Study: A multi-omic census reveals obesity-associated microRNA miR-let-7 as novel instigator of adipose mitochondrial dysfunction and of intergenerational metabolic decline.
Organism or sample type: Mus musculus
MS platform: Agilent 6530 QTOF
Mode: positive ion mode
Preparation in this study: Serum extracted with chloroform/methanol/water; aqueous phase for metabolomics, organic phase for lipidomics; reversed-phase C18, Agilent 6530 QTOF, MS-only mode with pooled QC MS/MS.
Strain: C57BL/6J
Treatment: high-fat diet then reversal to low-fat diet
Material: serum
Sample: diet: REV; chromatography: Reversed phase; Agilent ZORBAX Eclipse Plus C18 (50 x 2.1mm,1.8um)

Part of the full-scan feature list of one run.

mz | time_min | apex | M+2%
351.089 | 1.92 | 2.8e3 | -
105.054 | 1.92 | 2.2e3 | -
97.971 | 1.92 | 1.5e3 | -
203.974 | 1.92 | 1.2e3 | -
198.001 | 1.92 | 1.0e3 | -
188.050 | 1.92 | 9.3e2 | -
142.960 | 1.92 | 8.0e2 | -
247.049 | 1.93 | 4.2e3 | -
262.014 | 1.93 | 4.0e3 | -
275.048 | 1.93 | 2.0e3 | -
147.109 | 1.93 | 1.4e3 | -
285.001 | 1.93 | 1.3e3 | -
359.085 | 1.93 | 1.1e3 | -
164.994 | 1.93 | 8.3e2 | -
204.979 | 1.93 | 7.9e2 | -
105.014 | 1.93 | 7.9e2 | -
293.053 | 1.93 | 7.6e2 | -
217.990 | 1.93 | 7.6e2 | -
123.054 | 1.93 | 7.5e2 | -
61.008 | 1.93 | 2.6e3 | -
145.050 | 1.93 | 2.2e3 | -
204.983 | 1.93 | 1.4e3 | -
128.071 | 1.93 | 8.6e2 | -
173.026 | 1.94 | 8.3e2 | -
175.018 | 1.94 | 3.0e3 | -
72.938 | 1.94 | 9.5e2 | -
448.123 | 1.94 | 7.6e2 | -
455.082 | 1.94 | 7.0e2 | -
198.075 | 1.95 | 2.7e3 | -
189.009 | 1.95 | 2.2e3 | -
200.087 | 1.95 | 1.6e3 | -
216.047 | 1.95 | 1.2e3 | -
126.017 | 1.95 | 1.0e3 | -
174.956 | 1.95 | 9.4e2 | -
245.005 | 1.95 | 8.9e2 | -
133.008 | 1.95 | 8.7e2 | -
154.974 | 1.95 | 7.0e2 | -
158.965 | 1.95 | 2.3e3 | -
150.059 | 1.95 | 1.3e3 | -
165.053 | 1.95 | 8.3e2 | -
163.059 | 1.95 | 7.2e2 | -
158.081 | 1.96 | 1.5e3 | -
144.062 | 1.96 | 1.0e3 | -
225.001 | 1.96 | 9.8e2 | -
90.510 | 1.96 | 8.4e2 | -
312.117 | 1.96 | 1.2e3 | -
151.038 | 1.96 | 7.6e2 | -
243.979 | 1.97 | 7.9e2 | -
353.092 | 1.97 | 1.8e3 | -
221.999 | 1.97 | 7.6e2 | -
447.203 | 1.97 | 7.4e2 | -
347.146 | 1.97 | 7.3e2 | -
203.053 | 1.98 | 2.4e3 | -
448.210 | 1.98 | 2.0e3 | -
432.237 | 1.98 | 1.6e3 | -
216.054 | 1.98 | 1.5e3 | -
549.343 | 1.98 | 1.3e3 | -
329.141 | 1.98 | 8.5e2 | -
285.179 | 1.98 | 8.3e2 | -
134.201 | 1.98 | 8.2e2 | -
333.161 | 1.98 | 8.0e2 | -
232.028 | 1.99 | 2.4e3 | -
301.143 | 1.99 | 1.7e3 | -
317.116 | 1.99 | 1.4e3 | -
440.235 | 1.99 | 1.2e3 | -
470.192 | 1.99 | 1.1e3 | -
366.134 | 1.99 | 9.2e2 | -
342.171 | 1.99 | 7.0e2 | -
232.026 | 1.99 | 2.9e3 | -
504.260 | 1.99 | 1.8e3 | -
418.250 | 1.99 | 1.7e3 | -
363.123 | 1.99 | 8.9e2 | -
87.202 | 1.99 | 7.4e2 | -
142.955 | 2.00 | 9.9e2 | -
88.104 | 2.00 | 8.6e2 | -
419.314 | 2.00 | 8.4e2 | -
349.110 | 2.00 | 8.0e2 | -
252.633 | 2.00 | 1.5e3 | -
323.126 | 2.00 | 7.5e2 | -
251.064 | 2.01 | 2.4e3 | -
364.123 | 2.01 | 7.5e2 | -
158.962 | 2.01 | 1.8e3 | -
193.098 | 2.01 | 1.5e3 | -
99.045 | 2.01 | 1.1e3 | -
428.079 | 2.02 | 2.7e3 | -
117.055 | 2.02 | 1.2e3 | -
263.076 | 2.02 | 1.2e3 | -
184.983 | 2.02 | 7.1e2 | -
113.035 | 2.03 | 2.3e3 | -
176.060 | 2.03 | 2.3e3 | -
207.984 | 2.03 | 6.8e2 | -
314.133 | 2.04 | 1.5e3 | -
110.010 | 2.04 | 1.1e3 | -
277.146 | 2.05 | 1.3e3 | -
269.105 | 2.05 | 8.1e2 | -
316.137 | 2.05 | 2.8e3 | -
223.071 | 2.05 | 1.5e3 | -
174.122 | 2.05 | 9.8e2 | -
151.035 | 2.05 | 8.8e2 | -
183.985 | 2.05 | 8.2e2 | -
130.965 | 2.05 | 7.7e2 | -
223.067 | 2.06 | 1.8e3 | -
207.987 | 2.06 | 7.0e2 | -
196.096 | 2.06 | 1.4e3 | -
230.154 | 2.06 | 8.2e2 | -
136.053 | 2.07 | 2.4e3 | -
186.075 | 2.07 | 1.5e3 | -
180.989 | 2.07 | 8.2e2 | -
291.074 | 2.07 | 1.1e3 | -
142.962 | 2.07 | 1.1e3 | -
147.110 | 2.07 | 1.0e3 | -
174.954 | 2.07 | 9.6e2 | -
162.107 | 2.07 | 9.3e2 | -
273.156 | 2.08 | 1.3e3 | -
277.093 | 2.08 | 7.6e2 | -
274.126 | 2.09 | 2.3e3 | -
299.050 | 2.09 | 1.3e3 | -
224.999 | 2.09 | 1.2e3 | -
216.048 | 2.09 | 1.1e3 | -
313.041 | 2.10 | 2.6e3 | -
149.017 | 2.10 | 2.0e3 | -
329.009 | 2.10 | 1.9e3 | -
127.038 | 2.10 | 1.4e3 | -
178.125 | 2.10 | 8.7e2 | -
277.145 | 2.10 | 8.5e2 | -
87.045 | 2.10 | 2.2e3 | -
149.021 | 2.10 | 1.8e3 | -
241.026 | 2.10 | 1.7e3 | -
189.006 | 2.10 | 1.1e3 | -
243.022 | 2.10 | 6.8e2 | -
200.001 | 2.11 | 2.1e3 | -
233.060 | 2.11 | 1.9e3 | -
322.050 | 2.11 | 1.9e3 | -
247.049 | 2.11 | 1.2e3 | -
154.973 | 2.11 | 1.0e3 | -
85.030 | 2.11 | 7.0e2 | -
128.068 | 2.11 | 6.7e2 | -
289.069 | 2.11 | 1.6e3 | -
311.052 | 2.11 | 1.1e3 | -
419.312 | 2.11 | 9.8e2 | -
59.059 | 2.11 | 7.7e2 | -
61.040 | 2.11 | 7.2e2 | -
180.992 | 2.12 | 8.0e2 | -
136.049 | 2.13 | 2.2e3 | -
110.023 | 2.13 | 1.0e3 | -
207.984 | 2.13 | 8.6e2 | -
157.043 | 2.13 | 6.8e2 | -
574.160 | 2.13 | 2.0e3 | -
243.096 | 2.14 | 3.8e3 | -
102.048 | 2.14 | 8.8e2 | -
184.986 | 2.14 | 8.0e2 | -
443.127 | 2.15 | 3.1e3 | -
511.174 | 2.15 | 1.3e3 | -
215.140 | 2.15 | 9.8e2 | -
119.087 | 2.15 | 7.7e2 | -
313.049 | 2.15 | 7.3e2 | -
159.025 | 2.15 | 2.3e3 | -
215.137 | 2.15 | 1.2e3 | -
537.168 | 2.16 | 3.5e3 | -
369.015 | 2.16 | 1.3e3 | -
374.165 | 2.16 | 1.0e3 | -
159.970 | 2.16 | 6.8e2 | -
575.128 | 2.16 | 2.4e3 | -
404.130 | 2.17 | 2.8e3 | -
162.112 | 2.17 | 1.2e3 | -
353.040 | 2.17 | 8.3e2 | -
382.147 | 2.17 | 7.5e2 | -
309.046 | 2.17 | 7.4e2 | -
154.970 | 2.17 | 1.1e3 | -
409.150 | 2.17 | 8.4e2 | -
198.002 | 2.17 | 7.2e2 | -
102.126 | 2.18 | 6.8e2 | -
132.193 | 2.18 | 1.7e3 | -
116.069 | 2.18 | 8.4e2 | -
419.316 | 2.18 | 7.2e2 | -
72.938 | 2.19 | 8.4e2 | -
234.135 | 2.20 | 1.5e3 | -
224.128 | 2.20 | 1.3e3 | -
61.038 | 2.21 | 8.7e2 | -
128.070 | 2.21 | 8.0e2 | -
194.119 | 2.21 | 7.1e2 | -
164.075 | 2.21 | 3.3e3 | -
147.046 | 2.21 | 2.2e3 | -
144.058 | 2.21 | 1.2e3 | -
101.078 | 2.21 | 1.1e3 | -
180.988 | 2.21 | 7.3e2 | -
124.087 | 2.22 | 1.1e3 | -
159.967 | 2.22 | 7.8e2 | -
174.034 | 2.22 | 7.7e2 | -
90.507 | 2.22 | 1.0e3 | -
140.963 | 2.22 | 7.5e2 | -
96.961 | 2.23 | 9.8e2 | -
151.033 | 2.23 | 8.6e2 | -
326.085 | 2.23 | 8.5e2 | -
159.971 | 2.23 | 7.1e2 | -
181.989 | 2.23 | 7.0e2 | -
136.050 | 2.24 | 2.7e3 | -
216.046 | 2.24 | 1.4e3 | -
146.079 | 2.24 | 8.4e2 | -
188.049 | 2.24 | 1.2e3 | -
241.027 | 2.24 | 7.3e2 | -
156.049 | 2.25 | 1.3e3 | -
168.066 | 2.25 | 8.8e2 | -
149.018 | 2.26 | 2.4e3 | -
139.965 | 2.26 | 1.2e3 | -
199.998 | 2.26 | 8.1e2 | -
189.007 | 2.26 | 8.4e2 | -
222.081 | 2.27 | 4.2e3 | -
151.037 | 2.27 | 1.1e3 | -
240.119 | 2.27 | 1.0e3 | -
186.079 | 2.27 | 6.7e2 | -
159.064 | 2.28 | 1.1e3 | -
85.030 | 2.28 | 7.5e2 | -
144.062 | 2.28 | 9.9e2 | -
151.034 | 2.29 | 1.2e3 | -
124.085 | 2.29 | 7.5e2 | -
102.126 | 2.29 | 7.4e2 | -
61.039 | 2.30 | 7.7e2 | -
186.075 | 2.30 | 7.7e2 | -
152.031 | 2.31 | 9.4e2 | -
129.055 | 2.31 | 1.0e3 | -
183.985 | 2.31 | 8.7e2 | -
178.123 | 2.32 | 1.1e3 | -
157.084 | 2.32 | 9.8e2 | -
135.102 | 2.33 | 2.3e3 | -
223.988 | 2.33 | 1.1e3 | -
117.091 | 2.33 | 1.1e3 | -
207.986 | 2.33 | 8.2e2 | -
215.137 | 2.33 | 8.8e2 | -
370.160 | 2.34 | 4.1e3 | -
243.134 | 2.34 | 2.6e3 | -
224.127 | 2.34 | 1.1e3 | -
110.010 | 2.34 | 1.3e3 | -
183.988 | 2.34 | 1.0e3 | -
386.127 | 2.34 | 8.6e2 | -
235.094 | 2.34 | 8.6e2 | -
96.962 | 2.35 | 9.4e2 | -
330.168 | 2.35 | 7.5e2 | -
221.093 | 2.36 | 2.7e3 | -
184.064 | 2.36 | 1.0e3 | -
464.080 | 2.36 | 9.0e2 | -
144.101 | 2.36 | 1.3e3 | -
158.963 | 2.37 | 3.8e3 | -
274.127 | 2.37 | 2.5e3 | -
204.120 | 2.37 | 9.3e2 | -
154.968 | 2.37 | 1.2e3 | -
90.508 | 2.37 | 1.2e3 | -
184.988 | 2.37 | 8.3e2 | -
122.964 | 2.38 | 1.5e3 | -
174.953 | 2.38 | 7.5e2 | -
252.144 | 2.38 | 7.1e2 | -
245.003 | 2.38 | 7.1e2 | -
127.037 | 2.39 | 1.2e3 | -
90.008 | 2.39 | 8.0e2 | -
119.090 | 2.39 | 6.9e2 | -
216.045 | 2.39 | 2.5e3 | -
188.049 | 2.39 | 2.3e3 | -
156.045 | 2.39 | 1.4e3 | -
199.999 | 2.39 | 1.4e3 | -
266.027 | 2.39 | 1.1e3 | -
186.072 | 2.39 | 8.0e2 | -
140.960 | 2.39 | 7.8e2 | -
147.110 | 2.39 | 7.1e2 | -
149.018 | 2.40 | 3.1e3 | -
233.060 | 2.40 | 2.9e3 | -
224.998 | 2.40 | 1.1e3 | -
182.084 | 2.40 | 8.8e2 | -
203.054 | 2.40 | 1.5e3 | -
175.016 | 2.40 | 1.2e3 | -
419.316 | 2.40 | 9.8e2 | -
441.298 | 2.40 | 8.3e2 | -
241.024 | 2.40 | 8.0e2 | -
243.019 | 2.40 | 7.3e2 | -
136.051 | 2.41 | 3.4e3 | -
152.026 | 2.41 | 9.0e2 | -
130.084 | 2.41 | 6.9e2 | -
207.983 | 2.42 | 7.6e2 | -
262.165 | 2.42 | 1.1e3 | -
186.074 | 2.43 | 1.0e3 | -
184.987 | 2.43 | 9.5e2 | -
173.081 | 2.43 | 7.4e2 | -
349.109 | 2.43 | 1.1e3 | -
104.106 | 2.43 | 7.1e2 | -
180.991 | 2.44 | 1.0e3 | -
109.077 | 2.44 | 8.7e2 | -
181.987 | 2.44 | 8.5e2 | -
207.986 | 2.44 | 8.5e2 | -
193.928 | 2.44 | 7.7e2 | -
160.077 | 2.45 | 1.9e3 | -
224.129 | 2.45 | 9.7e2 | -
223.989 | 2.45 | 1.3e3 | -
204.124 | 2.45 | 7.2e2 | -
174.957 | 2.46 | 8.8e2 | -
144.035 | 2.46 | 8.6e2 | -
139.963 | 2.46 | 8.5e2 | -
171.994 | 2.46 | 7.3e2 | -
156.045 | 2.47 | 1.6e3 | -
123.055 | 2.47 | 7.3e2 | -
130.965 | 2.47 | 1.0e3 | -
194.117 | 2.48 | 1.1e3 | -
263.077 | 2.48 | 1.0e3 | -
61.038 | 2.48 | 8.8e2 | -
140.961 | 2.48 | 7.6e2 | -
259.125 | 2.49 | 2.5e3 | -
241.155 | 2.49 | 1.2e3 | -
230.096 | 2.49 | 6.8e2 | -
259.127 | 2.49 | 2.3e3 | -
316.001 | 2.50 | 2.8e3 | -
156.041 | 2.50 | 1.4e3 | -
131.069 | 2.50 | 8.6e2 | -
315.998 | 2.51 | 3.0e3 | -
419.310 | 2.51 | 8.2e2 | -
154.968 | 2.52 | 1.5e3 | -
142.961 | 2.52 | 1.2e3 | -
469.107 | 2.52 | 1.1e3 | -
146.074 | 2.52 | 8.7e2 | -
128.067 | 2.52 | 9.5e2 | -
162.112 | 2.52 | 8.0e2 | -
142.056 | 2.52 | 7.6e2 | -
959.967 | 2.53 | 1.0e3 | -
694.138 | 2.53 | 8.1e2 | -
389.133 | 2.53 | 7.2e2 | -
104.107 | 2.53 | 7.1e2 | -
959.959 | 2.54 | 8.4e2 | -
144.065 | 2.54 | 3.3e3 | -
209.040 | 2.54 | 2.0e3 | -
236.114 | 2.54 | 9.0e2 | -
236.941 | 2.54 | 6.8e2 | -
218.996 | 2.55 | 1.6e3 | -
249.028 | 2.55 | 1.3e3 | -
87.044 | 2.55 | 1.2e3 | -
265.006 | 2.55 | 7.2e2 | -
119.071 | 2.55 | 3.9e3 | -
147.067 | 2.55 | 3.2e3 | -
103.039 | 2.55 | 2.9e3 | -
200.993 | 2.55 | 6.9e2 | -
45.034 | 2.56 | 1.4e3 | -
184.987 | 2.56 | 1.0e3 | -
133.087 | 2.56 | 2.4e3 | -
103.011 | 2.56 | 7.3e2 | -
290.156 | 2.56 | 7.0e2 | -
263.075 | 2.57 | 1.2e3 | -
95.026 | 2.57 | 1.1e3 | -
183.988 | 2.57 | 9.9e2 | -
147.110 | 2.57 | 8.4e2 | -
257.967 | 2.57 | 7.8e2 | -
235.047 | 2.58 | 2.1e3 | -
196.155 | 2.58 | 7.8e2 | -
123.055 | 2.58 | 6.9e2 | -
205.014 | 2.59 | 7.2e2 | -
197.998 | 2.60 | 8.2e2 | -
119.075 | 2.60 | 7.0e2 | -
133.095 | 2.61 | 1.0e3 | -
156.972 | 2.61 | 8.4e2 | -
257.969 | 2.61 | 7.5e2 | -
110.010 | 2.61 | 1.4e3 | -
249.144 | 2.62 | 1.4e3 | -
203.050 | 2.63 | 1.1e3 | -
181.988 | 2.63 | 1.0e3 | -
230.099 | 2.63 | 9.6e2 | -
143.961 | 2.63 | 7.2e2 | -
167.013 | 2.63 | 1.8e3 | -
184.984 | 2.63 | 1.3e3 | -
123.056 | 2.63 | 7.6e2 | -
169.050 | 2.63 | 7.0e2 | -
96.961 | 2.64 | 9.5e2 | -
223.989 | 2.64 | 1.1e3 | -
159.967 | 2.64 | 9.2e2 | -
174.958 | 2.66 | 6.7e2 | -
140.068 | 2.66 | 3.0e3 | -
257.967 | 2.66 | 8.3e2 | -
136.052 | 2.67 | 1.7e3 | -
144.060 | 2.67 | 1.1e3 | -
84.960 | 2.68 | 1.2e3 | -
91.505 | 2.68 | 7.2e2 | -
140.963 | 2.68 | 7.0e2 | -
223.988 | 2.69 | 1.1e3 | -
113.963 | 2.70 | 9.4e2 | -
60.046 | 2.70 | 8.9e2 | -
171.994 | 2.70 | 7.2e2 | -
327.191 | 2.71 | 1.8e3 | -
102.090 | 2.71 | 1.0e3 | -
197.996 | 2.71 | 8.8e2 | -
84.081 | 2.72 | 3.5e3 | -
42.035 | 2.72 | 2.5e3 | -
207.985 | 2.72 | 1.1e3 | -
102.088 | 2.72 | 8.8e2 | -
43.055 | 2.72 | 3.9e3 | -
61.065 | 2.72 | 2.0e3 | -
184.987 | 2.72 | 1.0e3 | -
142.059 | 2.72 | 9.5e2 | -
133.057 | 2.72 | 8.4e2 | -
290.161 | 2.73 | 2.7e3 | -
221.092 | 2.73 | 1.6e3 | -
139.963 | 2.73 | 1.3e3 | -
159.065 | 2.73 | 1.2e3 | -
117.057 | 2.73 | 6.9e2 | -
340.162 | 2.73 | 6.8e2 | -
103.040 | 2.74 | 9.8e2 | -
383.203 | 2.74 | 6.9e2 | -
